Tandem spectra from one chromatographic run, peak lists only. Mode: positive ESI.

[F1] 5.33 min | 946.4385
strong (>30%): 155.070 173.081 217.107 219.076
medium (5-30%): 111.044 129.054 156.073 220.079 261.133 281.112 325.138 389.180 433.206 435.174 649.305 929.411 930.413
weak (<5%): 434.209

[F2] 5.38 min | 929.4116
strong (>30%): 155.070 217.107 219.076
medium (5-30%): 83.050 111.044 156.073 173.081 220.079 261.133 281.113 325.139 389.180 433.206 435.174 649.305
weak (<5%): 107.070 129.055 263.102

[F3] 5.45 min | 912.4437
strong (>30%): 155.070
medium (5-30%): 83.050 111.044 129.055 156.073 173.081 201.112 217.107 389.180 433.206 865.405 866.408
weak (<5%): 127.075 157.086 218.110 261.133 434.209 649.305

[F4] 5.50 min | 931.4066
strong (>30%): 931.413
medium (5-30%): 155.070
weak (<5%): 83.050 111.044 129.056 156.073 173.081 174.086 201.115 217.110 218.110 219.076 220.082 261.137 433.206 434.209 452.185 651.318

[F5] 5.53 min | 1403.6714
strong (>30%): 155.070
medium (5-30%): 83.050 111.044 129.055 156.073 173.081 217.107 261.133 389.180 433.206 649.306
weak (<5%): 127.075 199.096 218.110 434.210 477.232 605.280 865.405

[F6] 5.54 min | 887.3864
strong (>30%): 887.387
weak (<5%): 886.395

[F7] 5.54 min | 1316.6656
strong (>30%): 155.070 311.258
medium (5-30%): 111.044 155.010 173.081 217.107 280.263 312.261 434.265 452.178 452.276 452.681
weak (<5%): 83.086 156.073 237.221 391.224 433.206 453.279

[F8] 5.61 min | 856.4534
strong (>30%): 129.091 155.070 217.107 433.206
medium (5-30%): 85.065 111.044 129.055 156.073 173.081 261.133 345.190 389.180 434.210 561.291 649.305 650.309
weak (<5%): 130.094 218.110

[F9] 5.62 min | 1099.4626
strong (>30%): 1099.456
medium (5-30%): 155.070 311.257
weak (<5%): 111.045 173.081 217.107 219.076 405.170 452.283 475.214 717.303 759.350 777.365 925.413 926.431 933.404 951.389 952.414

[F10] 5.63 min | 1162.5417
strong (>30%): 155.070 217.107 219.076
medium (5-30%): 83.050 111.044 129.055 156.073 173.081 261.133 389.180 433.206 649.305
weak (<5%): 281.113 325.139 435.174 865.404 1145.510 1146.513

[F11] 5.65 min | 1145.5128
strong (>30%): 155.070 217.107 219.076
medium (5-30%): 83.050 111.044 129.055 156.073 173.081 261.133 389.180 433.206 649.305
weak (<5%): 127.075 220.079 263.102 281.113 325.139 435.174

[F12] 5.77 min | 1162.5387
strong (>30%): 155.070 217.107 219.076
medium (5-30%): 83.050 111.044 156.073 173.081 261.133 281.112 325.139 389.180 433.206 435.174 649.305
weak (<5%): 129.055 220.079 263.102 865.404

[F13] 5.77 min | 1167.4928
strong (>30%): 1167.492
weak (<5%): 155.070 156.074 173.081 217.106 219.079 473.198 475.204 543.241 647.240 689.296 717.285 759.338 905.398 975.441 993.444 1123.501 1124.504

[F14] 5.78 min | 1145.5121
strong (>30%): 155.070 217.107 219.076
medium (5-30%): 83.050 111.044 129.054 156.073 173.081 261.133 325.139 389.180 433.206 649.305
weak (<5%): 127.075 220.079 263.102 281.112 435.174

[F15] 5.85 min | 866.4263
strong (>30%): 155.070 173.081
medium (5-30%): 83.050 111.044 129.055 156.073 217.107 389.180 433.206 849.410
weak (<5%): 101.060 127.075 174.084 199.096 218.110 345.154 434.210 850.413

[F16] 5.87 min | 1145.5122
strong (>30%): 155.070 217.107
medium (5-30%): 83.050 111.044 129.055 156.073 173.081 219.076 261.133 389.180 433.206 649.306
weak (<5%): 127.075 201.112 281.112 325.139 434.209 435.173

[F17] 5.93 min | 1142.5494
strong (>30%): 155.070
medium (5-30%): 83.050 111.044 129.055 156.073 173.081 217.107 261.133 389.180 433.206 1125.531 1126.533
weak (<5%): 127.075 199.096 218.110 649.306 1081.504 1082.508

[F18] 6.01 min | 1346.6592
strong (>30%): 155.070
medium (5-30%): 83.050 111.044 115.076 129.055 156.074 161.081 173.081 187.096 217.107 261.133 389.180 403.195 433.206 649.305 865.404
weak (<5%): 127.075 143.070

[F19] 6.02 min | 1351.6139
strong (>30%): 1351.613
weak (<5%): 111.045 155.071 217.109 270.316 271.320 313.277 399.165 615.268 616.275 685.305 689.300 759.344 831.366 832.364 905.405 1118.525 1121.505

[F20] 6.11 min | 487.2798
strong (>30%): 123.080 193.061 315.133 411.227
medium (5-30%): 83.086 124.084 175.050 297.123 316.137 371.196 412.230
weak (<5%): 163.111 194.064 233.092 298.126 333.143 355.164 453.274

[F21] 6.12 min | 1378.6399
strong (>30%): 155.070 217.107 219.076
medium (5-30%): 83.050 111.044 129.055 156.073 173.081 261.133 325.139 389.180 433.206 435.175 649.305
weak (<5%): 127.075 199.096 281.112 865.404

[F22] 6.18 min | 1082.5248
strong (>30%): 155.070 173.081
medium (5-30%): 83.050 111.044 129.055 156.073 217.107 389.180 433.206 1065.508
weak (<5%): 101.060 127.075 174.084 199.096 218.110 261.133 1066.509 1082.509

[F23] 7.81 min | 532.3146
strong (>30%): 103.076 147.101
medium (5-30%): 104.079 181.071 207.086 239.094 251.112
weak (<5%): 89.060 91.058 147.047 148.105 159.101 163.060 208.087 221.084 240.095 263.112 532.314

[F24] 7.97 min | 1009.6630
strong (>30%): 1009.663
medium (5-30%): 103.076
weak (<5%): 89.061 147.101 155.070 727.406 728.413

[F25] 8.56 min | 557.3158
strong (>30%): 103.076
medium (5-30%): 89.061 91.058 95.016 133.088 147.047 147.102 299.061 311.294
weak (<5%): 87.045 104.080 145.068 167.057 181.071 191.073 195.050 225.043 312.297

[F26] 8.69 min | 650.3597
strong (>30%): 103.076
medium (5-30%): 91.058 104.079 147.101 207.086 225.043 237.079
weak (<5%): 89.060 133.086 147.047 159.101 181.071 226.043 227.021 251.112 255.089 281.105 650.359

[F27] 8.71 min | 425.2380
strong (>30%): 103.076
medium (5-30%): 104.080 147.103 163.063 167.055 181.071 207.090
weak (<5%): 87.045 89.061 95.017 115.076 149.046 169.037 182.074 195.052 225.045 251.116 263.117

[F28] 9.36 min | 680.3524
strong (>30%): 103.076 147.101
medium (5-30%): 167.055 207.086 225.043 237.079 299.061 311.097
weak (<5%): 89.060 91.058 104.079 147.047 149.044 159.101 181.071 255.089 281.105 300.062

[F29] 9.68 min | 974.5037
strong (>30%): 103.076
medium (5-30%): 89.061 91.058 104.079 133.086 147.047 147.101 167.055 239.095 299.061
weak (<5%): 87.044 95.016 115.075 117.091 159.101 191.076 225.043 974.498

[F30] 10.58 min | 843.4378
strong (>30%): 103.076
medium (5-30%): 89.061 91.058 95.017 133.086 147.049 147.103 225.046
weak (<5%): 87.045 104.080 117.092 167.057 169.036 195.052 285.013 299.068 319.177 447.353

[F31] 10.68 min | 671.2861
strong (>30%): 671.288
medium (5-30%): 103.076
weak (<5%): 89.061 91.059 95.017 133.087 147.103 255.235 283.267 387.789

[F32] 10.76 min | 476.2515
strong (>30%): 200.237
medium (5-30%): 155.072 173.083 201.244 433.206
weak (<5%): 90.978 111.046 116.145 129.055 130.160 173.070 202.245 217.110 242.287 270.322 300.984 389.184 434.217

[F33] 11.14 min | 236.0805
strong (>30%): 155.070 213.922 236.080
medium (5-30%): 84.961 111.046 131.976 155.977 156.076 163.028 173.083 183.912 193.100 201.926 203.938 214.086 214.926 219.933 231.933

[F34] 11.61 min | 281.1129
strong (>30%): 89.060 107.072 193.100 219.076 237.091
medium (5-30%): 147.057 149.024 175.052 193.063 208.885 220.083 226.897 231.903 236.882 241.886 253.885 259.898
weak (<5%): 151.030

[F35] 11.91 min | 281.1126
strong (>30%): 89.061 107.072 219.076 237.086
medium (5-30%): 147.057 175.052 193.100 220.083 231.902 236.880 238.093 253.885 259.899
weak (<5%): 87.045 114.093 150.027 239.093 241.885

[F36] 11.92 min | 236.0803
strong (>30%): 201.926 203.938 213.922
medium (5-30%): 90.978 111.046 155.072 163.030 173.081 183.912 185.931 193.100 214.089 214.927 217.109 218.114 219.933 231.933 236.084

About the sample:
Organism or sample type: Homo sapiens
MS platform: Q Exactive
Preparation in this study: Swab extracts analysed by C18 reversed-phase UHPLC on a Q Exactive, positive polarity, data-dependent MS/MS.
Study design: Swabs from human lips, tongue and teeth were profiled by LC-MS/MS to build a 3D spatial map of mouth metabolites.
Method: C18 RP-UHPLC, Q Exactive, positive mode
Material: mouth swab
Project: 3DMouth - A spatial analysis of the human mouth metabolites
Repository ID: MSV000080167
